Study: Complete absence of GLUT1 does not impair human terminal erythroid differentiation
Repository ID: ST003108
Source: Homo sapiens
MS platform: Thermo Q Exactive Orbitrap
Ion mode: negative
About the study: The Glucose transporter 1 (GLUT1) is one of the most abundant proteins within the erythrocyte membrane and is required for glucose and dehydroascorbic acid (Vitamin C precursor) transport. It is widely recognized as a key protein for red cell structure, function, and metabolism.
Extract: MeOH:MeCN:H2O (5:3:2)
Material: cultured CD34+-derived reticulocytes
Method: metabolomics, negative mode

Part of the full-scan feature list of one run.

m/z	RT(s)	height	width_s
238.9459	3	1.3e3	7
178.8579	3	1.6e3	13
176.8867	3	1.6e3	10
174.8599	7	1.4e3	2
164.0342	7	1.9e3	4
351.2028	7	1.8e3	17
142.9739	7	1.8e3	6
246.9296	7	1.6e3	8
249.9554	7	1.4e3	8
184.9149	7	1.4e3	9
163.0219	7	1.4e3	14
113.0706	7	1.3e3	3
118.9254	8	7.0e3	5
350.8385	8	1.3e3	4
119.0335	8	1.4e3	12
248.9391	8	1.3e3	7
227.1648	8	1.3e3	7
240.0637	9	1.8e3	6
377.0036	9	1.6e3	23
258.9422	9	1.4e3	8
177.9850	9	2.7e3	14
655.1592	9	1.7e3	3
109.0280	9	1.4e3	8
304.9641	10	1.6e3	11
141.0544	10	1.5e3	4
162.9668	10	8.7e3	4
118.9254	10	5.5e3	4
209.0037	10	1.3e3	8
122.0233	11	5.4e3	4
228.2045	11	1.9e3	17
221.1209	11	1.5e3	4
176.8832	11	1.3e3	7
683.1722	11	1.9e3	19
196.9092	11	1.4e3	9
169.1224	12	1.3e3	7
99.0072	12	1.9e3	4
179.9021	12	1.4e3	7
656.1593	12	1.3e3	4
71.0486	12	1.3e3	3
250.1445	13	1.7e3	23
310.8776	13	1.5e3	12
266.9412	13	1.5e3	12
729.1778	13	2.6e3	13
159.9782	13	1.9e3	7
153.0909	13	1.6e3	14
161.0114	13	1.6e3	19
204.9031	13	1.4e3	4
125.0958	13	1.4e3	4
597.0989	14	2.3e3	27
304.9397	14	1.6e3	9
297.2433	14	1.5e3	13
228.0297	14	1.8e3	20
118.9254	15	6.0e3	3
171.0652	15	3.1e3	6
99.0436	15	1.8e3	26
127.0386	15	1.7e3	16
671.0993	15	1.6e3	12
209.8491	15	1.4e3	4
139.0020	15	1.3e3	7
150.0079	15	1.3e3	15
170.0448	15	1.3e3	12
164.0342	15	1.6e3	6
115.0498	16	1.7e3	18
203.0222	16	1.6e3	3
128.9582	16	1.4e3	4
99.0072	17	2.3e3	3
113.0593	17	1.8e3	24
326.9089	17	1.5e3	6
262.9073	17	1.5e3	9
132.0554	17	1.4e3	3
218.8950	17	1.7e3	3
168.9982	17	1.6e3	10
156.9073	17	1.6e3	8
190.8874	17	1.3e3	5
139.9094	18	1.4e3	5
198.8653	18	1.3e3	7
111.0437	18	1.3e3	5
83.0486	19	2.1e3	14
140.9844	19	1.8e3	5
172.8887	19	1.4e3	6
241.0623	19	1.3e3	14
150.9464	19	1.3e3	6
224.0319	19	1.9e3	14
144.0735	19	1.5e3	22
200.9444	20	1.4e3	9
163.0390	20	2.1e3	6
196.9885	20	1.6e3	12
314.8855	20	1.3e3	10
328.9010	20	1.3e3	9
227.1648	20	1.3e3	5
183.1017	21	2.3e3	18
119.0335	21	1.9e3	5
206.9492	21	1.9e3	9
216.0542	21	1.8e3	17
140.9846	21	1.8e3	4
248.8947	21	1.8e3	12
91.0286	21	1.7e3	11
225.1855	21	1.6e3	3
240.8813	21	1.5e3	3
97.0280	21	1.5e3	13
